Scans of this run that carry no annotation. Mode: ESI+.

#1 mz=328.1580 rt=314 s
282.185 (100), 283.190 (14), 201.092 (13), 265.159 (12), 227.108 (12), 283.173 (8), 310.182 (7), 243.104 (6), 267.162 (4), 189.098 (3)

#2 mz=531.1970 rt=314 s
369.167 (100), 370.167 (16), 370.182 (11), 473.116 (2)

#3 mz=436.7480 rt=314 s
133.086 (100), 89.062 (84), 254.211 (47), 102.066 (47), 102.077 (34), 124.080 (30), 80.058 (16), 80.053 (14), 177.113 (13), 146.096 (12)

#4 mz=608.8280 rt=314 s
131.076 (100), 393.215 (75), 133.088 (70), 264.154 (68), 475.838 (68), 263.119 (59), 592.182 (57), 404.685 (45), 482.276 (45), 166.090 (44)

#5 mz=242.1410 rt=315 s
125.062 (100), 114.091 (56), 96.080 (43), 196.179 (31), 196.169 (31), 124.080 (28), 179.089 (24), 197.180 (23), 125.068 (21), 98.098 (20)

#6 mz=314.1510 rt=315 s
296.201 (100), 210.091 (44), 286.134 (44), 181.108 (43), 181.097 (42), 213.101 (40), 314.156 (34), 227.113 (33), 91.063 (33), 213.088 (32)

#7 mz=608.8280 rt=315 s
133.086 (100), 459.814 (80), 261.136 (74), 481.274 (63), 133.098 (57), 177.115 (43), 89.061 (43), 447.231 (42), 134.090 (38), 568.306 (38)

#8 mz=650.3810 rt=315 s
133.086 (100), 633.374 (71), 87.045 (50), 177.113 (48), 103.037 (43), 89.059 (38), 521.870 (30), 615.360 (27), 619.299 (27), 147.070 (23)

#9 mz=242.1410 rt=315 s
125.063 (100), 96.083 (56), 114.089 (54), 124.076 (44), 196.170 (31), 79.053 (25), 81.071 (22), 100.112 (21), 97.066 (18), 126.064 (14)

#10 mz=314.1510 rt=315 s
210.103 (100), 296.203 (82), 199.115 (67), 237.097 (65), 281.149 (65), 278.153 (64), 171.088 (62), 254.185 (60), 210.095 (58), 297.155 (50)

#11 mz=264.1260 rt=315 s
149.024 (100), 149.034 (41), 194.097 (35), 154.060 (23), 182.085 (22), 249.146 (20), 249.160 (18), 207.066 (17), 222.129 (15), 121.031 (15)

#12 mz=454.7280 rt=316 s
397.312 (100), 177.117 (71), 437.240 (58), 318.206 (53), 166.088 (52), 237.127 (52), 166.119 (48), 438.384 (46), 438.229 (44), 133.091 (43)

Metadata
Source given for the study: cover crops
Preparation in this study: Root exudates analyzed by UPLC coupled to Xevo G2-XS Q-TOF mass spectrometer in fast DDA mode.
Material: root exudate
Data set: CoverCrop RootExudates LCMS/MS DDA
Keywords: cover crops
